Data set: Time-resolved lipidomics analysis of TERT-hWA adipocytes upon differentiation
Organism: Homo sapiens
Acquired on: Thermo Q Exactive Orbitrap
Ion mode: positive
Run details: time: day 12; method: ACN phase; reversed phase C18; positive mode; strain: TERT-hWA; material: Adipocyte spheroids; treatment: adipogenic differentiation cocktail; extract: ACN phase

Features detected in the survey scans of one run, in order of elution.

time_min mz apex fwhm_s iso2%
10.29 682.8058 6.2e4 24 -
10.29 267.1204 5.5e4 16 -
10.29 583.8800 5.4e4 38 -
10.29 499.9050 5.3e4 38 -
10.29 325.1624 4.7e4 14 -
10.29 363.9299 4.4e4 22 -
10.29 300.2535 4.2e4 78 -
10.29 548.8290 4.1e4 11 -
10.29 253.1424 4.0e4 271 -
10.29 265.1797 3.6e4 38 -
10.29 323.1465 3.6e4 14 -
10.33 748.5280 1.6e5 13 -
10.33 341.1573 5.6e4 46 -
10.33 494.8292 5.5e4 16 -
10.33 350.9871 4.6e4 33 -
10.33 359.2536 4.4e4 22 -
10.33 274.8815 4.3e4 11 -
10.33 422.3846 4.3e4 14 -
10.33 336.2380 3.7e4 30 -
10.38 553.4225 7.6e4 35 -
10.38 360.3108 5.9e4 54 -
10.38 300.1807 5.0e4 19 -
10.38 304.2119 4.2e4 24 -
10.42 685.5513 1.3e5 65 -
10.42 400.2328 4.2e4 30 -
10.42 409.2719 3.8e4 22 -
10.47 775.0940 1.8e5 19 -
10.47 754.0725 1.7e5 16 -
10.47 1047.5483 1.2e5 33 -
10.47 698.5152 1.0e5 16 -
10.47 912.0681 9.8e4 11 -
10.47 969.5305 9.7e4 27 -
10.47 1115.5320 7.4e4 19 -
10.47 764.5602 6.2e4 16 -
10.47 415.1864 4.2e4 33 -
10.47 288.9219 3.7e4 22 -
10.51 706.5903 1.7e5 22 -
10.51 901.5433 1.5e5 22 38
10.51 877.5761 1.2e5 16 -
10.51 895.5478 9.0e4 27 -
10.51 844.0795 8.0e4 11 -
10.51 764.1016 7.8e4 13 -
10.51 1037.5182 7.4e4 19 -
10.51 1186.3921 7.3e4 11 -
10.51 945.5631 5.4e4 13 -
10.56 513.3710 1.7e5 14 -
10.56 1151.8960 1.6e5 13 -
10.56 753.5024 1.5e5 24 -
10.56 859.5609 1.2e5 19 -
10.56 490.4262 1.0e5 19 -
10.56 492.4424 9.5e4 19 -
10.56 873.5680 8.9e4 22 -
10.56 531.4412 7.9e4 35 -
10.56 690.5422 7.3e4 35 -
10.56 739.5483 7.2e4 41 -
10.56 739.2279 6.0e4 16 -
10.56 252.1886 5.8e4 32 -
10.56 705.2377 4.5e4 19 -
10.56 384.3471 4.0e4 32 -
10.56 295.1522 3.9e4 30 -
10.60 753.7446 8.0e4 30 -
10.60 394.3012 5.7e4 11 -
10.60 348.9899 4.7e4 35 -
10.65 773.5854 1.5e5 35 -
10.65 710.5605 1.2e5 11 -
10.69 744.4937 1.2e5 16 -
10.69 561.4484 1.2e5 14 -
10.69 776.2514 1.1e5 11 -
10.69 717.5915 8.8e4 33 -
10.69 576.5002 5.6e4 33 -
10.69 252.9972 5.0e4 35 -
10.69 556.4939 5.0e4 14 -
10.74 772.5244 1.2e5 22 -
10.74 768.4896 8.7e4 14 -
10.74 812.5411 8.1e4 14 -
10.74 767.6265 6.8e4 22 -
10.74 572.4888 6.3e4 19 -
10.74 320.2431 4.8e4 41 -
10.79 786.4628 1.2e5 11 -
10.79 777.5661 1.0e5 24 -
10.79 854.4483 7.2e4 11 -
10.79 686.5560 6.4e4 76 -
10.79 546.3433 4.8e4 33 -
10.79 271.1530 4.2e4 22 -
10.83 753.4233 1.4e5 14 -
10.83 745.4946 1.3e5 16 -
10.83 796.5264 1.1e5 14 -
10.88 824.5234 1.1e5 14 -
10.88 580.4943 8.5e4 14 -
10.88 393.2883 7.7e4 100 -
10.88 270.3156 5.9e4 16 -
10.92 585.4494 1.2e5 19 -
10.92 586.4531 7.7e4 14 -
10.92 253.2161 4.6e4 40 -
10.92 299.2582 4.5e4 100 -
10.97 834.6003 1.7e5 27 -
10.97 608.5256 1.0e5 25 -
10.97 670.1519 7.8e4 11 -
11.01 740.5570 9.0e4 33 -
11.01 692.5593 5.8e4 25 -
11.01 668.6195 5.4e4 38 -
11.01 312.2531 4.7e4 14 -
11.01 253.1429 4.0e4 19 -
11.01 301.9005 3.6e4 19 -
11.06 340.9301 4.1e4 11 -
11.10 792.5532 7.4e4 11 -
11.10 684.8045 4.6e4 22 -
11.10 381.1888 4.5e4 14 -
11.15 327.1782 4.5e4 13 -
11.19 876.5700 9.4e4 29 -
11.19 302.2328 4.0e4 16 -
11.24 518.5154 7.5e4 16 -
11.24 576.5566 4.8e4 11 -
11.24 630.8051 4.3e4 19 -
11.24 770.6057 4.2e4 16 -
11.24 400.9034 3.7e4 19 -
11.28 560.4717 1.2e5 13 -
11.28 788.5191 6.4e4 11 -
11.28 300.2538 4.3e4 56 -
11.28 330.2640 3.9e4 27 -
11.28 316.2485 3.6e4 35 -
11.33 766.5363 1.3e5 19 -
11.33 560.5021 1.3e5 13 -
11.33 538.5203 1.1e5 13 -
11.33 760.6436 1.1e5 27 -
11.33 730.5754 9.0e4 51 -
11.33 877.5744 5.3e4 19 -
11.33 407.2831 5.0e4 132 -
11.33 304.2123 4.7e4 465 -
11.33 408.3105 3.7e4 13 -
11.37 918.5437 1.1e5 27 -
11.37 840.5264 7.7e4 27 -
11.37 350.2178 5.5e4 465 -
11.37 389.3464 4.3e4 129 -
11.37 336.2384 4.0e4 29 -
11.37 406.3295 3.8e4 35 -
11.42 798.5410 1.2e5 24 -
11.42 783.0699 7.6e4 13 -
11.42 986.5298 6.0e4 29 -
11.42 322.2228 4.7e4 399 -
11.46 830.4912 1.0e5 19 -
11.46 898.4785 6.8e4 13 -
11.46 513.3717 4.9e4 118 -
11.46 325.1998 3.6e4 19 -
11.50 790.5345 1.6e5 13 -
11.50 794.5699 1.0e5 13 -
11.50 692.5229 7.3e4 11 -
11.50 334.2227 6.7e4 1129 -
11.50 812.5188 6.5e4 11 -
11.50 824.5363 5.7e4 19 -
11.50 420.2601 4.9e4 403 -
11.50 284.1862 4.8e4 228 -
11.50 480.3538 4.4e4 40 -
11.50 400.2335 4.3e4 54 -
11.50 317.1361 4.0e4 35 -
11.55 364.2336 5.6e4 487 -
11.55 312.2530 5.1e4 145 -
11.55 422.3852 4.5e4 45 -
11.55 452.3376 4.5e4 43 -
11.55 384.3476 4.3e4 32 -
11.55 366.2642 3.7e4 40 -
11.59 778.5732 5.0e4 11 -
11.59 409.2725 4.1e4 13 -
11.59 390.2491 3.9e4 48 -
11.64 738.6246 8.2e4 11 -
11.64 352.2336 4.8e4 126 -
11.64 373.1395 4.4e4 51 -
11.64 794.6075 3.9e4 16 -
11.68 381.1891 3.9e4 19 -
11.73 373.0698 4.3e4 43 -
11.77 348.2386 3.7e4 21 -
11.82 748.5265 6.0e4 11 -
11.82 297.1314 3.6e4 19 -
11.82 332.9997 3.5e4 16 -
11.82 344.0351 3.3e4 19 -
11.86 476.9057 4.0e4 27 -
11.90 1096.0478 1.4e5 13 -
11.90 949.7954 1.0e5 13 -
11.90 596.6101 9.4e4 16 -
11.90 748.5861 8.0e4 35 -
11.90 494.8304 6.9e4 300 -
11.90 286.2745 4.3e4 115 -
11.90 777.8129 4.1e4 21 -
11.90 326.2690 3.7e4 51 -
11.90 421.8891 3.6e4 21 -
11.90 404.2650 3.2e4 29 -
11.95 462.1472 5.0e4 61 -
11.95 776.8069 4.4e4 83 -
11.95 546.3439 4.3e4 62 -
11.99 532.5310 6.7e4 19 -
11.99 800.6173 5.9e4 35 -
11.99 630.8058 5.6e4 198 -
11.99 698.7929 4.4e4 40 -
11.99 271.1895 3.5e4 21 -
12.04 712.2353 1.8e5 13 57
12.04 750.5381 9.9e4 16 -
12.04 772.5240 5.8e4 11 -
12.08 615.4957 1.3e5 19 -
12.08 572.8480 8.4e4 298 -
12.08 455.3142 4.3e4 73 -
